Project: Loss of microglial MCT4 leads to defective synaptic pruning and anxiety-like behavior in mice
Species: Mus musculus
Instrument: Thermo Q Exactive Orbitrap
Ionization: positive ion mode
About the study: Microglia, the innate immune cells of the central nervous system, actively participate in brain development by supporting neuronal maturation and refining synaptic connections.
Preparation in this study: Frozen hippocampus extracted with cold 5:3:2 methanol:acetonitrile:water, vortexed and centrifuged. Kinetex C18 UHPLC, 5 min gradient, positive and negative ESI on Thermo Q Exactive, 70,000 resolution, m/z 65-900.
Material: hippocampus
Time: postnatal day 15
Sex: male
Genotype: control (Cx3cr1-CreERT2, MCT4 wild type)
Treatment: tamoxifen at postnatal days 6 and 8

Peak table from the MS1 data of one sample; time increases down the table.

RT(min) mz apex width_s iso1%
3.79 178.026 5.8e5 3 -
3.79 115.964 5.1e5 1 -
3.79 90.005 5.1e5 2 -
3.79 185.007 4.4e5 3 -
3.79 127.967 4.0e5 5 -
3.79 105.954 3.9e5 2 -
3.79 563.777 3.9e5 2 -
3.79 167.982 3.8e5 3 -
3.79 315.941 3.6e5 3 -
3.79 184.018 3.1e5 2 -
3.79 154.979 3.1e5 3 -
3.79 126.955 3.0e5 4 -
3.79 311.946 3.0e5 2 -
3.79 474.846 2.9e5 2 -
3.79 104.532 2.5e5 6 -
3.79 211.011 2.5e5 5 -
3.79 456.878 2.2e5 2 -
3.79 197.001 2.2e5 6 -
3.79 269.921 2.1e5 4 -
3.79 316.936 1.8e5 4 -
3.79 192.062 1.7e5 2 -
3.79 221.012 1.4e5 2 -
3.79 164.991 1.4e5 2 -
3.79 414.735 1.2e5 2 -
3.80 480.721 6.4e5 3 54
3.80 432.763 6.3e5 4 67
3.80 310.948 6.0e5 3 -
3.80 400.845 5.9e5 2 -
3.80 209.043 5.6e5 5 -
3.80 188.958 5.4e5 2 -
3.80 290.887 4.9e5 2 -
3.80 114.558 4.7e5 3 -
3.80 163.491 4.6e5 3 -
3.80 134.530 4.0e5 3 -
3.80 188.979 4.0e5 3 -
3.80 123.545 3.9e5 5 -
3.80 230.889 3.9e5 2 -
3.80 189.489 3.3e5 6 -
3.80 305.899 3.2e5 3 -
3.80 117.028 3.0e5 4 -
3.80 95.973 2.9e5 3 -
3.80 142.984 2.8e5 4 -
3.80 142.991 2.6e5 3 -
3.80 211.004 2.1e5 2 -
3.80 336.909 1.9e5 3 -
3.80 392.760 1.6e5 2 -
3.80 125.972 1.6e5 6 -
3.80 360.124 1.6e5 3 -
3.80 125.038 1.5e5 2 -
3.80 159.988 1.5e5 5 -
3.80 476.846 1.4e5 1 -
3.80 152.047 1.2e5 2 -
3.81 119.523 5.6e5 2 -
3.81 183.982 5.0e5 3 -
3.81 174.002 4.8e5 2 -
3.81 190.957 4.4e5 3 -
3.81 420.763 4.3e5 4 -
3.81 405.824 4.0e5 3 -
3.81 300.920 3.6e5 4 -
3.81 69.994 3.5e5 3 -
3.81 103.532 3.1e5 3 -
3.81 430.748 3.0e5 4 -
3.81 230.005 2.9e5 2 -
3.81 89.001 2.9e5 2 -
3.81 162.472 2.9e5 2 -
3.81 67.996 2.4e5 6 -
3.81 112.516 2.4e5 5 -
3.81 120.026 2.2e5 7 -
3.81 413.779 2.2e5 3 -
3.81 242.022 2.1e5 5 -
3.81 206.014 1.9e5 4 -
3.81 130.037 1.9e5 2 -
3.81 142.959 1.8e5 5 -
3.81 82.019 1.7e5 5 -
3.81 167.986 1.6e5 3 -
3.81 177.019 1.3e5 2 -
3.81 300.528 1.9e5 5 -
3.81 172.976 1.8e5 6 -
3.81 115.979 1.7e5 3 -
3.81 100.957 1.7e5 3 -
3.82 99.011 2.9e5 5 -
3.82 143.061 2.8e5 3 -
3.82 103.034 2.6e5 5 -
3.82 234.459 1.8e5 5 -
3.82 164.067 6.3e5 7 -
3.82 169.006 5.7e5 4 -
3.82 115.016 5.3e5 4 -
3.82 89.010 5.0e5 3 -
3.82 95.044 4.6e5 8 -
3.82 288.641 4.2e5 2 -
3.82 181.993 3.8e5 3 -
3.82 184.989 3.4e5 5 -
3.82 94.545 3.4e5 6 -
3.82 160.984 3.3e5 6 -
3.82 415.763 3.3e5 3 -
3.82 123.550 3.0e5 5 -
3.82 393.740 2.6e5 4 -
3.82 73.532 2.6e5 4 -
3.82 113.519 2.6e5 4 -
3.82 424.777 2.6e5 3 -
3.82 159.969 2.4e5 5 -
3.82 69.495 2.4e5 2 -
3.82 145.980 2.2e5 6 -
3.82 168.994 2.1e5 5 -
3.82 296.971 2.0e5 6 -
3.82 213.011 1.7e5 3 -
3.82 168.010 1.6e5 6 -
3.82 411.740 1.6e5 3 -
3.82 184.013 1.6e5 6 -
3.83 139.963 6.9e5 5 -
3.83 72.937 6.6e5 4 -
3.83 140.996 6.5e5 5 -
3.83 175.492 6.1e5 4 -
3.83 310.162 5.9e5 4 -
3.83 151.036 5.8e5 6 -
3.83 99.012 5.7e5 4 -
3.83 150.996 5.6e5 6 -
3.83 112.518 5.0e5 5 -
3.83 124.956 5.0e5 5 -
3.83 200.013 4.8e5 5 -
3.83 190.979 4.6e5 6 -
3.83 392.258 3.9e5 3 -
3.83 406.747 3.8e5 3 -
3.83 313.928 3.7e5 6 -
3.83 341.924 3.3e5 6 -
3.83 84.960 3.3e5 5 -
3.83 291.647 3.0e5 3 -
3.83 170.981 2.8e5 3 -
3.83 125.045 2.6e5 2 -
3.83 395.795 2.4e5 3 -
3.83 544.339 2.3e5 3 -
3.83 186.987 2.3e5 4 -
3.83 192.976 2.3e5 7 -
3.83 197.013 2.2e5 5 -
3.83 290.610 2.2e5 6 -
3.83 154.005 1.8e5 5 -
3.83 191.015 1.5e5 3 -
3.83 302.176 1.5e5 3 -
3.83 322.883 1.5e5 5 -
3.83 221.994 1.3e5 9 -
3.84 185.023 5.4e5 5 -
3.84 131.553 2.2e5 4 -
3.84 300.277 1.9e5 3 -
3.84 79.018 1.7e5 4 -
3.84 192.062 8.8e4 3 -
3.84 115.964 6.4e5 8 -
3.84 140.951 5.3e5 5 -
3.84 133.993 3.5e5 4 -
3.84 216.981 3.3e5 4 -
3.84 181.048 3.0e5 6 -
3.84 140.015 2.9e5 7 -
3.84 148.061 2.8e5 6 -
3.84 125.530 2.7e5 3 -
3.84 141.014 2.7e5 5 -
3.84 157.029 2.5e5 4 -
3.84 113.036 2.3e5 5 -
3.84 277.860 2.2e5 3 -
3.84 166.004 1.9e5 4 -
3.84 310.664 1.9e5 5 -
3.84 288.160 1.8e5 2 -
3.84 150.988 1.6e5 4 -
3.84 173.956 1.5e5 4 -
3.84 169.002 1.4e5 5 -
3.85 211.988 5.4e5 3 -
3.85 311.633 3.5e5 3 51
3.85 275.938 3.2e5 4 -
3.85 192.022 3.1e5 6 -
3.85 308.858 2.9e5 3 -
3.85 496.339 2.3e5 7 -
3.85 162.984 1.6e5 3 -
3.85 155.002 1.5e5 24 -
3.85 194.975 1.5e5 2 -
3.85 199.976 1.4e5 3 -
3.85 212.986 1.3e5 3 -
3.85 196.994 1.3e5 8 -
3.85 134.045 1.1e5 2 -
3.85 97.076 1.1e5 5 -
3.85 70.493 9.5e4 3 -
3.85 165.983 6.3e5 9 -
3.85 302.914 6.2e5 4 -
3.85 170.961 5.8e5 4 -
3.85 131.930 5.0e5 4 -
3.85 217.979 3.5e5 4 -
3.85 168.999 3.3e5 4 -
3.85 161.495 3.2e5 4 -
3.85 316.891 2.6e5 5 -
3.85 237.020 2.0e5 7 -
3.85 126.005 1.9e5 3 -
3.85 310.855 1.6e5 3 -
3.85 354.932 1.6e5 10 -
3.85 176.953 1.4e5 3 -
3.86 72.937 5.2e5 2 -
3.86 70.013 4.7e5 7 -
3.86 116.015 3.0e5 5 -
3.86 137.038 2.9e5 4 -
3.86 106.029 2.8e5 5 -
3.86 224.988 2.4e5 7 -
3.86 568.340 2.3e5 2 -
3.86 304.911 2.1e5 3 -
3.86 193.989 2.0e5 6 -
3.86 95.060 1.8e5 6 -
3.86 113.959 1.7e5 5 -
3.86 80.049 1.6e5 6 -
3.86 200.033 1.5e5 14 -
3.86 156.984 1.5e5 4 -
3.86 106.046 1.5e5 2 -
3.86 325.920 1.2e5 1 -
3.86 129.525 1.2e5 3 -
3.86 198.011 1.7e5 3 -
3.86 218.978 1.2e5 3 -
3.87 158.992 9.2e4 2 -
3.87 131.521 8.4e4 3 -
3.87 151.006 3.6e5 10 -
3.87 119.014 2.7e5 11 -
3.87 111.016 1.3e5 3 -
3.87 124.041 1.2e5 3 -
3.89 111.537 1.9e5 4 -
3.89 72.937 3.8e5 1 -
3.89 400.034 1.2e5 4 -
3.89 468.308 9.5e4 2 -
3.89 150.506 9.1e4 3 -
3.90 145.035 5.2e5 17 -
3.90 172.038 1.2e5 14 -
3.90 282.131 9.4e4 3 -
3.90 150.988 8.2e4 2 -
3.90 214.004 7.4e4 3 -
3.90 102.040 1.3e5 3 -
3.90 110.036 1.0e5 4 -
3.92 230.962 1.1e5 9 -
3.92 197.013 8.4e4 4 -
3.92 109.986 6.0e4 1 -
3.93 183.985 3.1e5 2 -
3.93 182.994 2.6e5 10 -
3.93 325.921 1.2e5 7 -
3.93 98.515 1.1e5 3 -
3.93 103.532 1.4e5 11 -
3.94 102.037 5.0e5 4 -
3.94 182.978 2.1e5 2 -
3.94 102.066 1.3e5 5 -
3.94 179.991 1.0e5 21 -
3.94 182.018 8.8e4 6 -
3.94 225.987 8.7e4 5 -
3.94 109.516 8.3e4 3 -
3.94 132.004 7.4e4 2 -
3.94 154.997 6.7e5 19 -
3.94 182.977 2.3e5 2 -
3.94 110.031 1.6e5 6 -
3.95 115.964 3.9e5 3 -
3.95 72.937 3.4e5 13 -
3.95 212.012 3.2e5 15 -
3.95 156.508 9.5e4 10 -
3.95 188.979 8.7e4 2 -
3.95 194.118 2.2e5 9 -
3.96 142.027 1.5e5 6 -
3.96 247.965 8.6e4 10 -
3.96 83.063 6.8e5 8 -
3.96 165.994 1.2e5 14 -
3.97 112.520 3.8e5 3 -
3.97 107.518 7.8e4 3 -
3.97 169.002 5.5e4 1 -
3.97 154.999 2.6e5 11 -
3.97 282.910 7.8e4 3 -
3.97 124.041 7.7e4 7 -
3.97 184.074 6.9e4 2 -
3.98 183.986 1.9e5 2 -
3.98 182.978 1.9e5 2 -
3.98 113.959 1.7e5 5 -
3.98 221.994 1.2e5 6 -
3.99 116.107 1.0e5 6 -
4.00 155.003 9.3e4 3 -
4.01 115.964 4.1e5 6 -
4.01 117.066 9.3e4 16 -
4.01 115.016 8.5e4 3 -
4.01 123.550 8.1e4 8 -
4.01 243.017 7.9e4 5 -
4.01 90.507 6.0e5 2 -
4.01 294.000 1.4e5 12 -
4.01 139.014 1.1e5 3 -
4.01 185.989 4.5e4 3 -
4.02 112.520 3.7e5 3 -
4.02 94.065 8.3e4 17 -
4.02 82.022 4.3e5 4 -
4.02 182.977 1.6e5 6 -
4.02 196.039 1.1e5 12 -
4.02 134.081 9.3e4 8 -
4.02 89.003 8.5e4 5 -
4.02 194.975 8.4e4 3 -
4.02 124.041 8.0e4 3 -
4.02 197.013 6.4e4 7 -
4.02 313.946 5.2e4 4 -
4.03 275.960 1.5e5 16 -
4.03 183.982 9.4e4 6 -
4.03 176.499 8.5e4 9 -
4.03 91.006 2.8e5 9 -
4.03 166.004 1.1e5 4 -
4.03 168.010 9.3e4 5 -
4.03 110.034 8.6e4 5 -
4.03 131.011 7.7e4 12 -
4.03 69.495 7.6e4 4 -
4.03 173.960 5.9e4 3 -
4.03 127.045 5.7e4 2 -
4.04 139.024 1.2e5 5 -
4.04 183.986 2.3e5 7 32
4.04 140.068 9.4e4 9 -
4.04 186.118 9.0e4 15 -
4.04 161.050 8.7e4 14 -
4.04 126.990 7.9e4 4 -
4.04 110.526 6.2e4 6 -
4.05 89.011 5.8e4 5 -
4.05 158.992 4.9e4 4 -
4.05 112.520 2.8e5 3 -
4.05 138.991 1.7e5 4 -
4.05 348.071 1.1e5 9 -
4.05 307.083 1.1e5 6 -
4.05 325.921 6.8e4 3 -
4.05 100.033 5.9e4 3 -
4.06 130.509 2.7e5 19 -
4.06 182.979 1.3e5 7 -
4.06 225.987 1.6e5 12 -
4.06 113.518 1.5e5 3 -
4.06 126.537 8.8e4 9 -
4.06 169.009 7.2e4 11 -
4.06 132.048 5.9e4 3 -
4.07 126.990 9.7e4 3 -
4.07 172.996 6.3e4 5 -
4.08 82.022 4.1e5 7 -
4.08 111.537 1.6e5 10 -
4.08 182.994 1.6e5 8 -
4.08 159.006 1.3e5 15 -
4.08 82.519 7.3e4 3 -
4.08 208.971 6.7e4 6 -
4.08 69.994 6.7e4 4 -
4.08 76.076 5.3e4 4 -
4.08 188.979 5.2e4 4 -
4.09 94.546 2.7e5 6 -
4.09 100.051 8.0e4 3 -
4.09 131.022 6.9e4 3 -
4.09 147.984 6.4e4 12 -
4.09 117.935 5.0e4 2 -
4.09 107.518 7.4e4 23 -
4.09 84.066 6.3e4 2 -
4.09 150.506 4.3e4 2 -
4.10 88.509 6.9e5 2 -
4.10 97.969 3.4e5 9 -
4.10 168.484 2.4e5 8 -
4.10 112.520 2.1e5 3 -
4.10 114.517 7.5e4 6 -
4.10 173.956 4.3e4 2 -
4.10 111.023 3.1e5 6 -
4.11 85.067 4.1e4 3 -
4.11 126.989 6.3e4 4 -
4.12 536.165 6.0e4 10 -
4.12 117.028 5.8e4 3 -
4.12 214.004 3.5e5 16 -
4.12 249.970 2.3e5 10 -
4.12 299.913 1.9e5 6 -
4.12 73.532 1.3e5 7 -
4.12 228.986 1.3e5 8 -
4.12 139.023 9.8e4 5 -
4.12 109.990 8.2e4 7 -
4.12 167.020 7.2e4 4 -
4.12 329.918 6.8e4 5 -
4.12 112.987 6.0e4 7 -
4.12 187.004 5.8e4 14 -
4.12 151.023 5.5e4 3 -
4.12 325.920 5.3e4 2 -
4.12 219.988 4.2e4 3 -
4.13 96.961 3.3e5 11 -
4.13 189.980 1.5e5 16 -
4.13 127.023 8.4e4 8 -
4.13 156.984 7.1e4 9 -
4.13 170.469 6.2e4 8 -
4.13 105.954 4.8e4 4 -
4.14 138.495 5.5e5 13 -
4.14 140.011 4.8e5 17 -
4.14 154.984 4.0e5 7 -
4.14 277.965 3.6e5 13 -
4.14 197.993 3.6e5 13 -
4.14 135.992 3.3e5 13 -
4.14 162.998 3.0e5 15 -
4.14 169.998 2.0e5 11 -
4.14 147.971 2.0e5 7 -
4.14 119.037 1.7e5 3 -
4.14 126.956 1.6e5 16 -
4.14 339.904 1.2e5 4 -
4.14 103.955 1.0e5 14 -
4.14 188.458 9.3e4 4 -
4.14 303.058 9.3e4 16 -
4.14 316.914 9.2e4 9 -
4.14 232.961 9.1e4 13 -
4.14 141.994 8.0e4 7 -
4.14 113.007 8.0e4 4 -
4.14 139.012 7.9e4 3 -
4.14 126.006 7.8e4 2 -
4.14 167.006 7.7e4 4 -
4.14 279.954 7.3e4 12 -
4.14 196.994 7.1e4 6 -
4.14 191.978 6.7e4 14 -
4.14 129.952 6.5e4 16 -
4.14 164.136 6.5e4 3 -
